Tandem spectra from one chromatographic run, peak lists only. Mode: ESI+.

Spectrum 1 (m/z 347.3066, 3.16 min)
MZ = [329.3000, 347.3060, 255.2607, 195.0432, 253.2524, 95.0878, 327.2969, 57.0762, 81.0683, 71.0900]
i = [1.00, 0.38, 0.18, 0.08, 0.08, 0.08, 0.06, 0.06, 0.04, 0.04]

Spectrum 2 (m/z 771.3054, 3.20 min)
MZ = [427.0101, 771.3058, 679.2556, 711.2821, 753.2859, 445.0192, 324.9062, 232.9830, 487.0336, 753.3114]
i = [1.00, 0.59, 0.40, 0.39, 0.15, 0.10, 0.09, 0.08, 0.07, 0.04]

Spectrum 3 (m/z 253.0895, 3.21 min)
MZ = [195.0358, 116.9687, 59.0640, 253.0884, 134.9793, 152.9887, 114.9513]
i = [1.00, 0.89, 0.50, 0.11, 0.08, 0.04, 0.03]

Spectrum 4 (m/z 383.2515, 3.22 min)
MZ = [323.2250, 383.2505, 341.2377, 309.2049]
i = [1.00, 0.15, 0.14, 0.03]

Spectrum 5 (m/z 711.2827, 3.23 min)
MZ = [427.0113, 711.2861, 324.9047, 232.9827, 445.0137]
i = [1.00, 0.80, 0.16, 0.08, 0.05]

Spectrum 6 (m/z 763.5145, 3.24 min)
MZ = [763.5140, 635.4850, 727.5200, 653.4970, 727.5492, 383.2447, 419.2214, 309.2222, 475.2901, 309.2058]
i = [1.00, 0.18, 0.15, 0.14, 0.14, 0.12, 0.09, 0.07, 0.07, 0.06]

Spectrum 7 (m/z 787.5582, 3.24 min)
MZ = [787.5503, 443.2651, 727.5387, 309.2134, 184.0717, 383.2303, 635.4926, 727.5691, 653.5151]
i = [1.00, 0.66, 0.24, 0.20, 0.11, 0.07, 0.04, 0.03, 0.03]

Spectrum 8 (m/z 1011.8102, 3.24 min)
MZ = [1011.8147, 667.5161, 727.5422, 401.2574, 309.2080, 653.5071]
i = [1.00, 0.73, 0.12, 0.07, 0.06, 0.03]

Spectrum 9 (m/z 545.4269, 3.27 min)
MZ = [485.2128, 397.1931, 201.0481, 239.0014, 195.0388]
i = [1.00, 0.42, 0.22, 0.08, 0.07]

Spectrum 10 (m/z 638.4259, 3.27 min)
MZ = [638.4329, 59.0626, 59.0709, 518.2447, 578.2130, 578.2861, 582.2480, 241.2047]
i = [1.00, 0.24, 0.13, 0.12, 0.11, 0.09, 0.08, 0.02]

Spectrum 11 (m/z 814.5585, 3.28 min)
MZ = [814.5595, 184.0746, 796.5439]
i = [1.00, 0.13, 0.05]

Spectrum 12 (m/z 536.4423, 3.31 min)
MZ = [478.3887, 536.4418, 460.3799, 442.3691, 59.0650, 414.3764, 176.0701, 164.0708]
i = [1.00, 0.60, 0.29, 0.12, 0.09, 0.05, 0.05, 0.03]

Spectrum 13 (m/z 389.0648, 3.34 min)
MZ = [195.0356, 116.9682, 371.0532, 389.0631, 134.9799]
i = [1.00, 0.31, 0.24, 0.08, 0.05]

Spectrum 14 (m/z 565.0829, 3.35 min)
MZ = [371.0542, 195.0356, 329.0074, 565.0865, 310.9959, 353.0454]
i = [1.00, 0.24, 0.11, 0.09, 0.06, 0.03]

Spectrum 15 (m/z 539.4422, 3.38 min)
MZ = [539.4432, 59.0633, 481.3906]
i = [1.00, 0.71, 0.05]

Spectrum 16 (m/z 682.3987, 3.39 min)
MZ = [637.3444, 682.3995, 353.1855, 581.2930, 581.2731, 59.0655]
i = [1.00, 0.87, 0.14, 0.11, 0.11, 0.07]

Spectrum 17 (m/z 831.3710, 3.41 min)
MZ = [831.3670, 195.0354, 637.3393, 619.0107, 637.3616, 813.0256, 116.9672, 581.2761, 442.9865, 828.7779]
i = [1.00, 0.23, 0.16, 0.08, 0.04, 0.03, 0.03, 0.03, 0.03, 0.02]

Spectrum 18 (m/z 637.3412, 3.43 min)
MZ = [637.3397, 581.2809, 353.1863, 581.2416, 165.0323, 525.2125, 337.0215, 635.4616, 525.1887, 635.3034]
i = [1.00, 0.14, 0.10, 0.08, 0.03, 0.02, 0.02, 0.01, 0.01, 0.01]

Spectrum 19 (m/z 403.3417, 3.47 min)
MZ = [385.3288, 217.0227, 195.0344, 258.0070]
i = [1.00, 0.05, 0.05, 0.04]

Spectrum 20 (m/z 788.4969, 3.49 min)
MZ = [788.4891, 184.0726, 770.5247, 59.0629, 770.5731, 785.9893, 786.0479, 550.3231, 59.0764]
i = [1.00, 0.71, 0.17, 0.11, 0.09, 0.07, 0.06, 0.04, 0.04]

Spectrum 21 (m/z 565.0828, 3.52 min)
MZ = [371.0547, 195.0359, 329.0070, 565.0754, 268.9498, 353.0415, 310.9980, 116.9689]
i = [1.00, 0.29, 0.16, 0.10, 0.05, 0.04, 0.04, 0.04]

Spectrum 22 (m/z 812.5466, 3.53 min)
MZ = [812.5403, 618.1816, 753.4658, 184.0730, 629.4730, 794.5383, 617.1747, 617.9982, 777.4334, 809.9628]
i = [1.00, 0.12, 0.10, 0.08, 0.08, 0.06, 0.04, 0.01, 0.01, 0.01]

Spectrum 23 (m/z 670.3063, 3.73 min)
MZ = [653.2758, 597.2054, 541.1562, 670.2988, 597.2373, 632.1749, 409.0468, 442.9898]
i = [1.00, 0.27, 0.18, 0.16, 0.13, 0.10, 0.06, 0.04]

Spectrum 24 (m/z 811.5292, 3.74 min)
MZ = [617.1785, 811.5290, 616.1746, 184.0720, 752.4499]
i = [1.00, 0.76, 0.12, 0.07, 0.04]

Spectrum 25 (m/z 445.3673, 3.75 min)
MZ = [445.3636, 361.1014, 147.0192, 167.0689, 231.1312, 427.3474, 427.3681, 417.1675, 223.0497, 279.1086]
i = [1.00, 0.46, 0.41, 0.39, 0.38, 0.34, 0.26, 0.25, 0.21, 0.17]

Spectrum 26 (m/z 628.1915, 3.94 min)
MZ = [371.1003, 355.0699, 628.1926, 445.1180, 429.0904, 223.0672, 281.0547, 266.9990, 341.0200, 339.0386]
i = [1.00, 0.77, 0.63, 0.27, 0.23, 0.17, 0.17, 0.17, 0.11, 0.07]

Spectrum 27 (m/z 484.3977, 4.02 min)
MZ = [411.2629, 355.2029, 175.0136, 231.0773, 411.3031, 467.3224, 231.0668]
i = [1.00, 0.38, 0.30, 0.22, 0.20, 0.10, 0.04]

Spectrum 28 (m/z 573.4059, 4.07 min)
MZ = [573.4116, 195.0363, 555.4446, 59.0613, 59.0712]
i = [1.00, 0.33, 0.08, 0.07, 0.03]

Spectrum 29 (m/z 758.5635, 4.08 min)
MZ = [758.5703, 184.0732, 740.5101]
i = [1.00, 0.27, 0.02]

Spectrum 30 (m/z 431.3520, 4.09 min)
MZ = [237.0827, 195.0356, 116.9650, 431.3491, 116.9746]
i = [1.00, 0.87, 0.26, 0.21, 0.04]

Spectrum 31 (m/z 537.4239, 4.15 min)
MZ = [537.4270, 59.0642, 195.0350, 59.0871]
i = [1.00, 0.26, 0.02, 0.01]

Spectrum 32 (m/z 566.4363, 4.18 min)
MZ = [372.0582, 371.0544, 369.3475, 195.0349, 196.0370, 566.4415, 330.0116, 311.0010, 116.9689, 195.0495]
i = [1.00, 0.50, 0.23, 0.21, 0.15, 0.13, 0.12, 0.09, 0.05, 0.05]

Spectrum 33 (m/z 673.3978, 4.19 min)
MZ = [673.3896, 195.0350, 195.0412, 116.9666]
i = [1.00, 0.40, 0.06, 0.04]

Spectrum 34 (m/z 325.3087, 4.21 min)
MZ = [325.3060, 69.0731, 195.0370, 257.2486, 85.1039, 57.0746, 116.9657, 84.0809]
i = [1.00, 0.43, 0.33, 0.16, 0.07, 0.05, 0.04, 0.02]

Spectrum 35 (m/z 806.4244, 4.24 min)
MZ = [806.4301, 59.0659, 750.4658, 542.2033, 612.2021, 184.0804, 721.2011, 748.3936, 750.4914]
i = [1.00, 0.11, 0.08, 0.07, 0.06, 0.05, 0.05, 0.03, 0.02]

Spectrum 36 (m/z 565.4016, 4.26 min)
MZ = [371.0531, 195.0358, 565.4012, 329.0071, 310.9951, 116.9679, 268.9489]
i = [1.00, 0.27, 0.19, 0.15, 0.06, 0.05, 0.04]

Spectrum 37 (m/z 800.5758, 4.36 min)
MZ = [800.5786, 184.0733, 782.5723, 782.6031, 700.4841, 660.4557, 764.5533, 185.0760, 769.4716, 606.4539]
i = [1.00, 0.22, 0.21, 0.08, 0.03, 0.03, 0.02, 0.02, 0.01, 0.01]

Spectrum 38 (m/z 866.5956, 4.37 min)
MZ = [866.5893, 848.5803, 184.0727, 848.6211, 835.4321]
i = [1.00, 0.18, 0.12, 0.02, 0.01]

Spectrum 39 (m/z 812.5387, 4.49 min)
MZ = [812.5417, 618.1779, 184.0728, 617.1783, 695.5088, 753.4449, 618.0036, 794.5522, 559.1657, 809.9644]
i = [1.00, 0.19, 0.12, 0.06, 0.02, 0.02, 0.02, 0.02, 0.01, 0.01]

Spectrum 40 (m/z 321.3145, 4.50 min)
MZ = [321.3181, 196.1148, 261.0008, 55.0547, 81.0725]
i = [1.00, 0.14, 0.12, 0.07, 0.02]

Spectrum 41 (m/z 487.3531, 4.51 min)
MZ = [445.3676, 427.0129, 469.3369, 324.9104, 151.0745, 232.9833, 427.3513, 293.2412, 146.8736, 173.1353]
i = [1.00, 0.48, 0.26, 0.23, 0.19, 0.14, 0.12, 0.10, 0.09, 0.08]

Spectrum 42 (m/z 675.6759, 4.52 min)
MZ = [338.3403, 184.0729, 185.0757, 186.0831, 675.6676, 125.0005, 321.3366, 185.1757, 303.3085]
i = [1.00, 0.94, 0.43, 0.19, 0.08, 0.08, 0.07, 0.04, 0.04]

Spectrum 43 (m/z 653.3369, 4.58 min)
MZ = [653.3350, 447.1619, 597.1210, 391.1048, 575.1475, 353.1994, 488.9272, 401.2071, 361.0922, 180.9788]
i = [1.00, 0.15, 0.11, 0.08, 0.07, 0.07, 0.07, 0.05, 0.04, 0.04]

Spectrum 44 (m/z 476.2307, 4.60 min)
MZ = [420.1651, 476.2334, 419.1566, 417.1511, 418.1624, 419.1829, 149.0224, 418.2031, 361.0946, 420.1949]
i = [1.00, 0.70, 0.45, 0.21, 0.13, 0.12, 0.12, 0.09, 0.07, 0.07]

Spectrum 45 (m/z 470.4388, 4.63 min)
MZ = [270.2443, 226.2153, 288.2513, 452.4103, 227.2003, 227.2114]
i = [1.00, 0.12, 0.11, 0.08, 0.04, 0.03]

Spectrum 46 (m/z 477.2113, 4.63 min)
MZ = [417.1587, 279.1147, 335.1766, 361.0964, 305.0343, 223.0548, 271.2063, 215.1422, 278.2378, 147.1180]
i = [1.00, 0.42, 0.41, 0.41, 0.27, 0.21, 0.19, 0.15, 0.08, 0.05]

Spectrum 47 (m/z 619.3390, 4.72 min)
MZ = [509.1766, 619.3418, 431.1389, 271.1988]
i = [1.00, 0.74, 0.46, 0.24]

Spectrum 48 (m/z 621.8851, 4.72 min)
MZ = [509.1844, 565.2471, 453.1219, 223.0518, 279.1147, 335.1766, 433.1530, 271.2052, 397.0605, 215.1421]
i = [1.00, 0.58, 0.38, 0.31, 0.24, 0.21, 0.17, 0.16, 0.10, 0.08]

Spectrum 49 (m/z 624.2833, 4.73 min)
MZ = [512.1938, 568.2538, 511.1897, 567.2535, 455.1275, 456.1328, 223.0511, 336.1781, 224.0549, 510.1887]
i = [1.00, 0.79, 0.67, 0.29, 0.25, 0.23, 0.15, 0.13, 0.13, 0.13]

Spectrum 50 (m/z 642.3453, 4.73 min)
MZ = [625.3210, 513.1979, 624.3212, 642.3463, 512.1849, 569.2490, 569.2717, 567.2421, 456.1335, 511.2026]
i = [1.00, 0.13, 0.13, 0.09, 0.09, 0.05, 0.05, 0.05, 0.04, 0.04]

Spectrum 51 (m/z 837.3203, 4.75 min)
MZ = [643.2910, 837.3149, 217.0171]
i = [1.00, 0.94, 0.24]

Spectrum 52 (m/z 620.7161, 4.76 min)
MZ = [509.1849, 565.2475, 453.1216, 335.1783, 279.1140, 271.2050, 433.1506, 223.0499, 397.0582, 243.1736]
i = [1.00, 0.84, 0.28, 0.24, 0.17, 0.12, 0.08, 0.07, 0.06, 0.05]

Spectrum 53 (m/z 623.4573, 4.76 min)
MZ = [511.1916, 567.2530, 510.1883, 455.1294, 454.1252, 566.2533, 223.0517, 280.1186, 224.0556, 336.1804]
i = [1.00, 0.79, 0.48, 0.25, 0.20, 0.18, 0.17, 0.13, 0.12, 0.12]

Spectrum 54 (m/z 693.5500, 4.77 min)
MZ = [693.5453, 184.0731, 621.3076, 509.1893, 623.3191, 565.2517, 511.1823, 185.0788, 455.1190, 73.0790]
i = [1.00, 0.45, 0.23, 0.10, 0.07, 0.05, 0.04, 0.04, 0.03, 0.03]

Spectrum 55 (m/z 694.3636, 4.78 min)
MZ = [579.5318, 621.3069, 509.1802, 565.2460, 622.3105, 184.0744, 621.3394, 74.0987, 566.2502]
i = [1.00, 0.86, 0.21, 0.17, 0.06, 0.04, 0.04, 0.04, 0.03]

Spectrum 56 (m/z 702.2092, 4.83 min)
MZ = [702.2120, 355.0690, 445.1215, 371.1013, 429.0873, 341.0155, 281.0531, 267.0007, 223.0633, 207.0305]
i = [1.00, 0.49, 0.33, 0.33, 0.24, 0.23, 0.14, 0.12, 0.11, 0.09]

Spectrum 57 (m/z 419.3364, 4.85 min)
MZ = [149.0233, 71.0883, 275.1637, 127.1487, 85.1036, 57.0736, 293.1738, 167.0323]
i = [1.00, 0.27, 0.26, 0.19, 0.15, 0.11, 0.10, 0.04]

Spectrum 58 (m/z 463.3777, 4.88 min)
MZ = [463.3741, 403.3696, 421.2655, 137.0621, 127.0381, 125.0633, 195.0329, 375.3551, 403.3504, 179.0720]
i = [1.00, 0.38, 0.29, 0.28, 0.27, 0.21, 0.20, 0.18, 0.09, 0.06]

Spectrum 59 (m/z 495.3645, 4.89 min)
MZ = [419.3481, 495.3680, 153.0548, 169.0509, 381.3404, 375.3168, 435.0065, 125.0538, 125.0629, 165.0912]
i = [1.00, 0.91, 0.19, 0.07, 0.07, 0.07, 0.05, 0.05, 0.04, 0.03]

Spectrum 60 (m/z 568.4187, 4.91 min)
MZ = [568.4270, 550.4403, 338.2689, 508.3419, 476.3461, 209.1287, 187.1448, 175.1458, 510.3022, 197.1317]
i = [1.00, 0.15, 0.11, 0.11, 0.10, 0.09, 0.09, 0.08, 0.06, 0.04]

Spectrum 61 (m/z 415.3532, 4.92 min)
MZ = [415.3570, 303.0813, 151.0789, 177.0920, 303.1161, 355.1046, 155.0729, 151.0707, 205.1193, 151.0869]
i = [1.00, 0.66, 0.56, 0.55, 0.41, 0.33, 0.22, 0.22, 0.17, 0.14]

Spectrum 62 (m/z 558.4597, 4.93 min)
MZ = [558.4567, 292.1991, 411.3416, 130.0859]
i = [1.00, 0.11, 0.09, 0.02]

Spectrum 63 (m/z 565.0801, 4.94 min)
MZ = [371.0542, 195.0350, 329.0074, 565.0809, 310.9973, 268.9491, 116.9695, 353.0426]
i = [1.00, 0.27, 0.16, 0.08, 0.06, 0.04, 0.03, 0.03]

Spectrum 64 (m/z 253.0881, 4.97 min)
MZ = [195.0352, 116.9691, 59.0636, 253.0883, 134.9806, 114.9523, 88.9368]
i = [1.00, 0.65, 0.32, 0.18, 0.06, 0.05, 0.04]

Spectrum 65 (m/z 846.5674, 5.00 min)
MZ = [846.5635, 787.4860, 663.4988, 828.5910, 504.4762, 787.5078, 723.1057, 184.0757, 504.5047, 195.0429]
i = [1.00, 0.12, 0.10, 0.10, 0.07, 0.07, 0.04, 0.03, 0.02, 0.02]

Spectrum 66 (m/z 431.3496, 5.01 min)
MZ = [237.0830, 195.0355, 116.9686, 431.3534, 134.9786, 152.9905, 167.0708]
i = [1.00, 0.68, 0.26, 0.13, 0.05, 0.04, 0.04]

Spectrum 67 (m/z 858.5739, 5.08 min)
MZ = [858.5842, 800.5743, 798.4774, 695.3965, 184.0742, 773.4993, 773.5284, 855.8691, 516.4740, 798.4498]
i = [1.00, 0.11, 0.08, 0.06, 0.05, 0.05, 0.04, 0.03, 0.03, 0.03]

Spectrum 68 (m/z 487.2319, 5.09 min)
MZ = [417.1577, 427.0161, 147.0196, 324.9020, 361.0957, 146.8709, 305.0399, 165.0296, 287.0237, 147.1171]
i = [1.00, 0.29, 0.19, 0.12, 0.06, 0.06, 0.06, 0.04, 0.04, 0.04]

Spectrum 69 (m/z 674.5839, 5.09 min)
MZ = [184.0733, 616.1772]
i = [1.00, 0.42]

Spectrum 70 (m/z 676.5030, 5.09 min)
MZ = [184.0739, 185.0769]
i = [1.00, 0.17]

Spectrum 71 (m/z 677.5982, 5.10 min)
MZ = [184.0738, 185.0771, 186.0779, 659.5388]
i = [1.00, 0.35, 0.15, 0.04]

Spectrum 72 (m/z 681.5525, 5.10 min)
MZ = [681.5508, 622.4760, 621.3107, 498.4859, 509.1805, 184.0753, 565.2498, 474.4681, 639.3115, 335.1809]
i = [1.00, 0.40, 0.32, 0.22, 0.11, 0.09, 0.08, 0.05, 0.05, 0.04]

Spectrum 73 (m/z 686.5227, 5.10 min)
MZ = [686.5275, 675.5430, 638.4585, 657.0007, 492.4777, 474.4680, 184.0736, 330.0370, 280.2642]
i = [1.00, 0.21, 0.17, 0.12, 0.07, 0.06, 0.05, 0.04, 0.02]

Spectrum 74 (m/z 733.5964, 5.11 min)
MZ = [675.5457, 184.0736, 733.5953]
i = [1.00, 0.33, 0.15]

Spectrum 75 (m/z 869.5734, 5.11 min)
MZ = [675.5437, 184.0735, 869.5738]
i = [1.00, 0.30, 0.18]

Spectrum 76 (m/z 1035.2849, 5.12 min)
MZ = [697.5239, 1035.2982, 698.5301, 638.4534, 639.4560, 514.4698]
i = [1.00, 0.73, 0.40, 0.28, 0.10, 0.09]

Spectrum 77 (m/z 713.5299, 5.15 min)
MZ = [654.4246, 184.0735, 503.2914, 444.2171, 530.4331, 162.9555, 711.2662]
i = [1.00, 0.48, 0.18, 0.11, 0.11, 0.10, 0.04]

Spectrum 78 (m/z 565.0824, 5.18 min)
MZ = [371.0537, 195.0351, 329.0068, 565.0843, 310.9960, 116.9680, 268.9500, 353.0419]
i = [1.00, 0.29, 0.15, 0.07, 0.06, 0.04, 0.04, 0.03]

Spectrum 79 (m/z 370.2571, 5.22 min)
MZ = [370.2577, 361.2534, 162.9494, 222.0184, 262.2526, 184.0737, 240.0279, 86.0977, 184.0832, 353.3094]
i = [1.00, 0.59, 0.29, 0.25, 0.18, 0.11, 0.10, 0.08, 0.04, 0.02]

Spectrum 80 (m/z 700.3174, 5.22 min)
MZ = [184.0753]
i = [1.00]

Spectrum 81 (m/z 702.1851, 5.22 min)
MZ = [184.0732, 125.0003, 683.5441, 185.0753]
i = [1.00, 0.06, 0.05, 0.04]

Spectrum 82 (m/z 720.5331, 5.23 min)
MZ = [720.5327, 500.4837, 518.4926, 690.9989, 680.4330, 184.0725, 280.2623, 461.7927, 636.4347, 370.2463]
i = [1.00, 0.12, 0.08, 0.06, 0.05, 0.03, 0.03, 0.02, 0.01, 0.01]

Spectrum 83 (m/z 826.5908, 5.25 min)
MZ = [826.5885, 808.5851, 184.0728, 808.6439, 185.0759]
i = [1.00, 0.77, 0.29, 0.06, 0.03]

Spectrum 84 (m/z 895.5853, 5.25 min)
MZ = [701.5586, 184.0736, 895.5852]
i = [1.00, 0.22, 0.14]

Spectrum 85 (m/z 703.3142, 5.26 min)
MZ = [184.0734, 185.0759, 186.0780, 124.9991, 685.5508]
i = [1.00, 0.25, 0.06, 0.05, 0.05]

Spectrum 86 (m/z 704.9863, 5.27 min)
MZ = [184.0728, 185.0757, 186.0771, 686.5534, 187.0811, 702.3379, 125.0003]
i = [1.00, 0.41, 0.34, 0.10, 0.06, 0.04, 0.04]

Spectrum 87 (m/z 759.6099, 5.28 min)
MZ = [701.5576, 184.0729]
i = [1.00, 0.32]

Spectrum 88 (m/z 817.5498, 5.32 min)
MZ = [817.5439, 219.1741, 720.5285, 564.3453, 195.0370, 688.3913, 782.5095, 196.0396, 346.1768, 632.3407]
i = [1.00, 0.44, 0.29, 0.21, 0.18, 0.11, 0.09, 0.09, 0.08, 0.07]

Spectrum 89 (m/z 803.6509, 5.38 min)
MZ = [803.6625, 184.0729, 620.4723, 744.4557, 185.0777, 785.5920, 618.4649, 743.5050, 801.1193, 785.6522]
i = [1.00, 0.38, 0.07, 0.05, 0.03, 0.03, 0.02, 0.02, 0.02, 0.02]

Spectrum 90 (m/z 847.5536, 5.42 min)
MZ = [847.5593, 787.5268, 830.5438, 552.3459, 770.5098, 219.1740, 574.2611, 788.4922, 686.3781, 184.0734]
i = [1.00, 0.17, 0.11, 0.09, 0.08, 0.07, 0.04, 0.04, 0.03, 0.03]

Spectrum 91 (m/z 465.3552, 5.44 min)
MZ = [430.3742, 432.3661, 165.0928, 430.4122, 166.0642, 465.3621]
i = [1.00, 0.34, 0.12, 0.07, 0.04, 0.04]

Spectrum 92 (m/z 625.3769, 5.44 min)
MZ = [195.0354, 625.3821, 116.9685]
i = [1.00, 0.32, 0.13]

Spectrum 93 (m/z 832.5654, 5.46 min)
MZ = [832.5770, 774.5625, 184.0737, 647.4525, 687.4723, 750.5613, 829.9043, 646.4416]
i = [1.00, 0.74, 0.31, 0.07, 0.06, 0.04, 0.03, 0.03]

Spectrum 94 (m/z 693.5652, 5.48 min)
MZ = [693.5640, 184.0740, 185.0762, 186.0775, 676.3091]
i = [1.00, 0.39, 0.17, 0.16, 0.02]

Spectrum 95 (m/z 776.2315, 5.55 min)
MZ = [776.2315, 355.0693, 371.1011, 429.0909, 445.1155, 281.0516, 341.0182, 503.1071, 741.2028, 184.0749]
i = [1.00, 0.47, 0.44, 0.25, 0.24, 0.18, 0.17, 0.17, 0.15, 0.15]

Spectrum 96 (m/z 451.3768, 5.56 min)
MZ = [451.3792, 409.3396, 391.3257, 165.0903, 293.2106, 177.0917, 191.1088, 321.2421, 307.2260, 191.1520]
i = [1.00, 0.31, 0.25, 0.19, 0.15, 0.15, 0.14, 0.14, 0.13, 0.12]

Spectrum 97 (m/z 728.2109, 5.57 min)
MZ = [184.0739, 124.9996]
i = [1.00, 0.04]

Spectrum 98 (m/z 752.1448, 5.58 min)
MZ = [693.4504, 569.4429, 558.0773, 184.0786]
i = [1.00, 0.47, 0.46, 0.27]

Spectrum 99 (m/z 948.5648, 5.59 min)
MZ = [754.5376, 948.5596, 184.0736, 752.5384]
i = [1.00, 0.42, 0.12, 0.04]

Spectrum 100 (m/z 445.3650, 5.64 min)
MZ = [445.3641, 179.0726, 289.2913, 231.1454, 140.1091, 139.0741, 151.0717, 193.0893, 417.3669, 185.1248]
i = [1.00, 0.15, 0.12, 0.11, 0.11, 0.11, 0.09, 0.08, 0.07, 0.07]

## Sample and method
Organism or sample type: Homo sapiens
Sample: method: QTOF positive mode; material: plasma
Title: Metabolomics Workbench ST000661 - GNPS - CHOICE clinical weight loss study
